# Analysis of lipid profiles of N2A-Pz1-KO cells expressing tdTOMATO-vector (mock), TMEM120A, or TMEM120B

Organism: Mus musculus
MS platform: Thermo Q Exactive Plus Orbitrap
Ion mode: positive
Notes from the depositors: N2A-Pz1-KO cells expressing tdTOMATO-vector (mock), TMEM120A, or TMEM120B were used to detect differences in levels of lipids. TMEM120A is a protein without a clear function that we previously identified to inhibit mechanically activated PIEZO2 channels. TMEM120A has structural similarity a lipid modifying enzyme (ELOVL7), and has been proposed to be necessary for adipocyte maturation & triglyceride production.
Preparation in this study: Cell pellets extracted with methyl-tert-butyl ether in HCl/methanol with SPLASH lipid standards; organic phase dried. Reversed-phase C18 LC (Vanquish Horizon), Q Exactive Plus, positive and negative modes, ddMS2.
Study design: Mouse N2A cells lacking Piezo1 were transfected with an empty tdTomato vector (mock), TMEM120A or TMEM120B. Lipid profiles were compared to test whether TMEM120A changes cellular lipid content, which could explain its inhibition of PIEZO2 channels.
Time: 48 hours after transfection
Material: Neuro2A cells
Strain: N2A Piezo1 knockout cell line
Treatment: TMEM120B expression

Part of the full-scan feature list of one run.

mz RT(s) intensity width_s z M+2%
872.7435 952 8.9e4 15 - -
550.5553 953 5.9e5 11 1 8
689.6411 953 1.5e5 13 1 -
555.5105 953 7.7e4 9 - -
684.6856 954 5.5e5 10 1 -
692.5968 954 3.9e5 11 - -
710.7011 954 2.8e5 10 1 -
1055.5878 954 1.6e5 10 1 -
778.7272 954 1.6e5 11 1 -
533.5288 954 1.4e5 10 - -
1009.8375 954 1.3e5 20 - -
794.7168 954 1.1e5 13 - -
798.6768 955 1.2e5 11 - -
958.7897 955 1.2e5 15 - -
968.8028 955 7.8e4 26 - -
409.3823 955 7.6e4 11 - -
862.7845 955 7.2e4 11 - -
584.5970 955 3.8e5 10 1 -
754.6911 955 2.8e5 12 1 15
563.5277 956 7.8e4 9 - -
883.7790 956 7.7e4 10 - -
540.5427 957 4.2e5 10 1 -
842.7228 957 7.7e4 10 1 -
610.6130 957 2.0e5 10 - -
797.6616 957 1.1e5 12 - -
828.7280 957 9.2e4 13 1 53
562.5243 958 3.4e5 10 - -
576.5708 958 1.4e5 13 1 -
856.7952 958 4.1e5 11 1 17
565.5547 958 2.6e5 10 1 -
538.5553 958 9.1e4 14 1 -
959.7928 958 8.5e4 12 - -
1155.5814 958 7.5e4 11 - -
587.5364 959 3.6e5 10 1 9
781.7098 959 2.7e5 11 1 -
922.7691 959 1.3e5 16 1 -
626.6073 959 3.9e5 10 1 9
908.7903 959 1.4e5 10 1 -
611.6162 959 9.5e4 10 - -
896.7895 960 3.2e5 13 1 -
861.7505 960 1.0e5 11 1 -
631.5628 960 7.4e4 12 - -
521.5287 960 7.3e4 12 - -
780.7064 960 4.7e5 12 - -
564.5707 961 1.8e5 10 1 -
882.8106 961 3.4e5 12 1 -
818.7220 962 4.5e5 13 1 -
909.8293 962 9.1e4 11 - -
887.7659 962 8.0e4 12 1 -
842.7696 962 6.9e4 10 - -
986.8416 962 1.3e5 18 - -
925.8605 962 6.9e4 11 1 -
840.7639 963 3.9e5 10 - -
868.7379 963 1.2e5 12 - -
1032.8321 963 1.1e5 23 1 -
1006.8165 963 8.0e4 19 - -
806.7220 964 4.3e5 11 1 -
841.7673 964 2.3e5 10 - -
852.8004 964 2.1e5 13 1 21
924.8572 964 9.9e4 11 - -
896.7116 964 7.6e4 11 - -
773.6618 965 3.0e5 11 1 -
908.8259 965 1.3e5 13 - -
700.6261 965 1.1e5 10 1 -
909.7511 965 1.0e5 10 - -
984.8339 965 6.5e5 21 1 -
838.7846 965 2.1e5 11 1 -
1012.8603 965 1.9e5 38 - -
903.7250 965 7.9e4 13 1 -
866.7796 966 2.6e5 10 1 -
797.7411 966 8.3e4 5 - -
570.5812 966 5.7e5 10 1 -
754.7277 966 2.3e5 11 1 -
964.8100 966 7.3e4 9 - -
780.7429 967 3.7e5 12 1 15
882.7228 967 3.4e5 11 1 -
885.6721 967 2.1e5 10 1 23
879.8194 967 1.7e5 13 - -
693.5418 967 8.3e4 10 - -
553.5550 967 7.1e4 11 - -
799.6773 968 4.8e5 11 - -
844.7374 968 2.2e5 14 1 -
596.5968 968 1.7e5 12 - -
1036.8654 968 1.0e5 23 - -
575.5367 968 6.9e4 10 - -
908.7478 968 1.5e5 10 - -
895.7563 968 1.3e5 11 - -
863.6900 968 1.3e5 11 1 29
762.6029 968 1.2e5 12 1 -
833.7409 968 1.1e5 14 1 -
806.7582 969 1.6e5 11 - -
1055.8988 969 1.0e5 11 1 31
695.6903 969 9.9e4 10 - -
1011.8531 969 5.8e5 20 - -
864.8002 969 2.7e5 12 1 -
800.6806 969 2.6e5 11 - -
778.7062 969 1.9e5 10 - -
699.5675 969 8.9e4 9 1 -
597.6004 969 7.1e4 13 - -
924.7849 970 5.1e5 13 1 -
878.8160 970 2.7e5 14 - -
823.7571 970 1.8e5 10 - -
832.7375 970 1.8e5 15 - -
894.7531 970 1.7e5 11 - -
722.6437 970 1.3e5 10 1 -
797.7350 970 1.3e5 13 - -
1037.8687 970 8.5e4 17 - -
713.7201 970 7.3e4 10 - -
950.7991 970 2.4e5 15 - -
764.6906 970 2.1e5 10 1 -
552.5709 970 2.1e5 11 1 -
779.7098 971 1.3e5 10 - -
920.7688 971 1.1e5 10 1 -
561.5599 971 8.0e4 11 1 -
890.8157 971 1.7e5 13 1 -
712.7168 971 1.5e5 11 - -
535.5443 971 1.1e5 11 1 -
951.8025 972 1.6e5 15 - -
871.7569 972 1.5e5 12 - -
986.8190 972 7.0e4 17 - -
738.6021 972 5.7e5 11 1 13
825.6929 972 3.4e5 11 1 -
783.7255 972 3.3e5 12 1 -
578.5865 972 3.1e5 11 1 -
409.3822 973 2.5e5 11 1 -
856.7587 973 4.4e5 13 - -
870.7538 973 2.7e5 12 - -
904.8315 973 1.6e5 13 1 22
683.6520 973 7.9e4 15 - -
782.7222 974 6.0e5 12 - -
897.7722 974 2.1e5 18 - -
726.6959 975 3.6e5 10 1 -
857.7621 975 2.4e5 14 - -
852.7114 975 8.3e4 10 - -
591.5586 975 1.2e5 9 - -
604.6019 975 8.2e4 13 - -
612.6282 976 6.2e5 9 - -
884.8262 976 6.0e5 11 1 18
714.6020 976 5.9e5 11 1 10
889.7818 976 1.4e5 10 - -
708.6641 976 1.2e5 11 - -
709.6680 976 9.6e4 13 - -
916.8309 976 7.7e4 11 - -
896.7691 976 3.2e5 21 - -
882.7742 976 1.6e5 15 - -
682.6486 976 1.4e5 16 - -
936.8214 976 9.5e4 10 1 -
752.7115 977 3.9e5 10 1 -
566.5864 977 9.9e4 13 1 -
910.8417 977 5.2e5 11 1 25
702.6019 977 1.9e5 13 1 -
851.7083 977 1.4e5 12 - -
915.7969 977 1.1e5 11 - -
613.6315 978 2.9e5 9 1 -
615.5674 978 2.5e5 8 - -
638.6435 978 1.3e5 8 1 -
883.7774 978 8.9e4 17 - -
890.7850 978 8.0e4 10 - -
768.6641 979 6.3e5 9 1 -
593.5858 979 1.2e5 11 1 -
813.6942 979 8.5e4 9 1 -
916.8009 979 7.7e4 8 - -
616.5709 979 1.0e5 8 - -
708.6278 979 7.4e4 12 - -
778.7271 980 1.4e5 12 - -
690.6030 980 8.5e4 8 1 -
936.8571 980 1.7e5 12 1 -
868.7947 981 1.5e5 10 - -
592.6016 982 9.9e4 10 1 -
779.7297 982 8.0e4 15 - -
931.7557 982 7.4e4 15 - -
801.6931 983 4.2e5 11 1 -
740.6182 983 7.9e4 10 - -
867.8186 983 2.2e5 11 1 -
386.3490 983 1.0e5 13 - -
570.5464 984 1.4e5 10 - -
894.8109 984 1.0e5 11 1 -
356.3516 984 7.2e4 133 - -
872.7684 984 5.7e5 17 - -
880.8312 984 3.4e5 12 1 22
843.8121 984 1.7e5 11 - -
861.7716 984 1.4e5 15 - -
871.8438 984 1.1e5 10 - -
409.2368 984 1.0e5 429 - -
869.7983 984 1.0e5 10 - -
856.8213 984 1.0e5 10 - -
926.7998 985 4.9e5 16 1 -
808.7744 985 4.7e5 14 - -
367.3352 985 3.0e5 13 - -
859.8343 985 2.6e5 11 1 -
833.8092 985 1.4e5 9 - -
833.7453 985 1.2e5 13 - -
1013.8685 985 1.2e5 20 - -
557.4555 985 1.2e5 10 - -
539.4450 985 1.1e5 12 - -
870.8228 985 9.9e4 11 - -
919.7298 985 7.2e4 11 1 -
866.8153 985 3.8e5 11 - -
385.3456 985 3.5e5 12 - -
1038.8807 985 2.0e5 22 - -
885.8590 985 1.8e5 10 - -
873.7717 986 3.5e5 17 - -
844.8154 986 1.0e5 10 - -
523.4713 986 9.5e4 12 - -
893.8344 986 3.5e5 11 - -
598.6122 986 3.3e5 13 - -
809.7777 986 2.9e5 16 1 -
953.8189 986 2.1e5 14 - -
859.8074 986 8.1e4 9 1 -
368.3385 986 7.8e4 12 - -
851.7837 987 3.5e5 13 - -
915.8971 987 2.6e5 11 - -
901.8815 987 2.6e5 11 1 -
860.7682 987 2.4e5 15 - -
923.7873 987 2.2e5 12 - -
886.7822 987 7.7e4 11 1 -
827.7841 987 7.0e4 9 - -
906.8467 987 5.5e5 12 1 21
898.8684 987 8.4e4 10 - -
892.8310 988 5.8e5 11 - -
722.6554 988 3.2e5 15 - -
952.8158 988 3.0e5 15 - -
886.8624 988 9.9e4 10 1 -
922.7841 988 3.3e5 12 - -
793.7398 988 2.3e5 14 1 -
599.6156 988 1.6e5 9 - -
978.8309 988 9.7e4 13 1 -
912.8834 988 8.0e4 9 - -
728.6166 989 4.6e5 16 1 12
751.6925 989 4.1e5 15 1 -
834.7879 989 2.2e5 16 1 -
948.7997 989 1.7e5 12 - -
1039.8841 989 1.4e5 22 1 -
898.7844 989 6.2e5 13 - -
534.4511 989 1.1e5 361 - -
438.3782 989 6.9e4 184 - -
745.6521 990 9.9e4 15 - -
932.8624 990 3.6e5 12 1 -
877.8037 990 3.5e5 11 - -
722.6429 990 3.0e5 10 - -
949.8030 991 1.2e5 12 - -
580.6019 991 1.1e5 11 1 -
918.8466 991 3.8e5 12 1 -
854.7577 991 1.6e5 10 1 -
853.7236 992 6.3e5 13 1 20
899.7878 992 3.7e5 13 - -
744.6488 992 1.6e5 15 - -
889.7453 992 1.1e5 14 1 -
607.6209 992 8.2e4 11 - -
783.7626 992 8.2e4 10 - -
925.8032 992 2.9e5 15 - -
838.8205 992 1.8e5 10 - -
721.5729 992 1.6e5 17 1 -
886.7967 992 1.3e5 11 - -
812.7594 992 1.3e5 11 - -
954.8602 992 1.1e5 15 - -
509.4922 993 3.2e5 12 1 -
606.6175 993 1.7e5 11 - -
630.6173 993 1.3e5 13 - -
952.8521 994 5.9e5 14 1 -
885.7930 994 4.7e5 15 - -
759.6823 994 2.2e5 12 1 16
824.8044 994 2.0e5 10 1 -
958.8780 994 1.3e5 13 - -
810.7535 994 6.7e5 12 1 -
912.8574 994 4.4e5 11 1 19
880.7428 994 2.0e5 12 - -
839.8238 995 1.2e5 10 - -
481.4608 995 8.8e4 11 - -
938.8730 996 3.9e5 11 1 -
737.7005 996 1.7e5 10 1 -
944.8622 996 1.6e5 13 1 -
924.8000 996 4.1e5 17 - -
959.8814 996 9.2e4 14 - -
879.7395 997 3.2e5 13 - -
910.8053 997 3.2e5 15 1 -
943.8281 997 8.2e4 11 - -
957.8075 997 1.1e5 16 1 37
851.8229 997 1.1e5 9 1 -
964.8522 997 9.4e4 11 1 -
864.8360 998 1.8e5 11 1 18
763.7160 998 1.1e5 10 1 -
535.5078 998 1.5e5 13 - -
841.7241 998 9.8e4 9 - -
940.8802 998 7.6e4 11 - -
785.6981 999 2.4e5 11 1 -
880.7736 999 1.1e5 12 1 -
917.8127 999 9.6e4 10 - -
617.5832 999 6.4e5 9 - -
850.8191 999 1.8e5 9 - -
876.8348 999 7.7e4 7 - -
595.6016 1000 5.0e5 10 - -
905.7553 1000 1.1e5 16 - -
964.8888 1000 8.0e4 12 - -
867.7395 1000 7.8e4 10 1 -
640.6594 1000 2.8e5 8 1 -
830.7594 1000 9.5e4 9 - -
618.5867 1001 2.6e5 8 - -
638.6435 1001 1.3e5 9 1 -
596.6049 1001 2.2e5 10 1 -
811.7142 1001 1.2e5 10 1 -
856.7736 1002 1.9e5 11 1 -
954.8311 1002 2.3e5 15 1 20
768.7427 1002 1.3e5 11 1 -
906.7585 1003 7.3e4 12 - -
594.6176 1003 6.9e4 15 - -
908.8626 1003 4.0e5 11 - -
693.5569 1003 1.1e5 8 1 -
551.5027 1004 7.9e4 14 - -
829.7244 1004 6.6e5 11 1 -
894.8468 1004 4.1e5 11 - -
909.8658 1005 2.5e5 11 - -
827.7786 1005 2.3e5 11 - -
888.7998 1006 3.3e5 13 1 -
895.8501 1006 2.5e5 12 1 -
950.8157 1006 2.4e5 17 1 -
980.8469 1006 1.1e5 17 1 -
795.7621 1006 1.1e5 12 1 -
910.8690 1006 9.5e4 11 - -
915.8170 1006 7.0e4 15 - -
833.7774 1007 1.5e5 17 - -
577.5181 1007 8.2e4 13 - -
934.8780 1008 6.6e5 11 1 21
879.8141 1008 5.4e5 14 - -
794.7583 1008 1.9e5 12 - -
638.5859 1008 1.1e5 13 1 -
940.7172 1008 7.6e4 11 - -
946.8779 1010 5.7e5 12 1 24
832.7742 1010 2.7e5 18 - -
960.8936 1010 4.9e5 12 1 25
821.7767 1010 7.3e4 13 - -
669.5569 1011 1.3e5 10 - -
632.6332 1011 7.4e4 12 - -
926.8155 1012 4.8e5 14 1 -
719.5723 1012 1.6e5 11 1 -
626.6436 1012 8.2e4 16 1 -
836.7266 1012 7.4e4 11 - -
917.7767 1012 1.0e5 17 - -
909.7775 1013 1.0e5 13 - -
912.8205 1013 6.4e5 16 - -
820.7735 1013 1.2e5 14 - -
837.7303 1014 7.6e4 12 - -
907.7707 1014 4.6e5 15 - -
882.7890 1014 4.4e5 11 1 -
931.8504 1014 2.0e5 14 - -
972.8934 1014 2.0e5 12 - -
981.8866 1014 1.1e5 16 1 -
940.8882 1015 1.7e5 11 1 -
986.9093 1015 1.6e5 13 1 -
523.4713 1015 1.3e5 12 1 -
742.6484 1015 9.2e4 9 1 -
812.7953 1015 7.0e4 8 - -
608.6331 1015 6.9e4 13 1 -
838.7844 1015 4.6e5 13 1 19
952.8311 1015 2.2e5 17 1 -
852.8357 1016 5.9e5 11 1 21
765.7318 1016 4.6e5 10 1 16
913.8240 1016 4.2e5 15 1 -
908.7740 1016 3.0e5 13 - -
938.8364 1016 2.8e5 15 1 -
866.8521 1016 5.3e5 12 1 27
973.8967 1016 1.3e5 13 - -
980.8832 1017 1.8e5 15 - -
908.8045 1017 4.9e5 11 1 -
549.4871 1018 9.8e4 12 - -
791.7473 1018 4.2e5 11 1 19
878.8509 1019 6.8e5 11 1 21
892.8674 1019 6.5e5 11 - -
929.8343 1019 4.9e5 18 - -
894.8740 1019 1.4e5 11 1 -
838.8127 1019 1.3e5 7 - -
966.9038 1019 1.2e5 10 1 -
486.3547 1019 9.9e4 106 - -
563.5389 1019 4.6e5 13 1 -
858.7892 1019 3.2e5 11 1 -
673.5909 1019 1.3e5 9 - -
934.8203 1019 1.0e5 11 1 -
704.6326 1019 9.3e4 9 1 -
846.7892 1019 6.8e4 13 1 -
890.8154 1020 6.8e5 12 - -
619.5414 1020 2.7e5 10 - -
473.4387 1020 7.1e4 30 - -
696.5756 1020 5.6e5 10 - -
718.6485 1020 5.4e5 10 - -
837.8090 1020 3.8e5 11 - -
535.5077 1020 3.1e5 13 - -
893.8707 1021 4.3e5 11 - -
614.5859 1021 1.3e5 9 - -
889.7605 1021 8.4e4 10 - -
891.8187 1021 4.4e5 12 - -
620.5448 1021 1.5e5 10 - -
818.7662 1021 9.2e4 11 1 -
895.7707 1021 8.1e4 11 - -
719.6518 1022 3.2e5 10 1 -
904.8663 1022 2.7e5 12 1 -
918.8828 1022 2.5e5 13 1 23
668.6335 1022 2.3e5 6 1 -
536.5111 1022 1.3e5 12 - -
839.7445 1022 5.0e5 11 1 20
863.8240 1022 1.7e5 15 - -
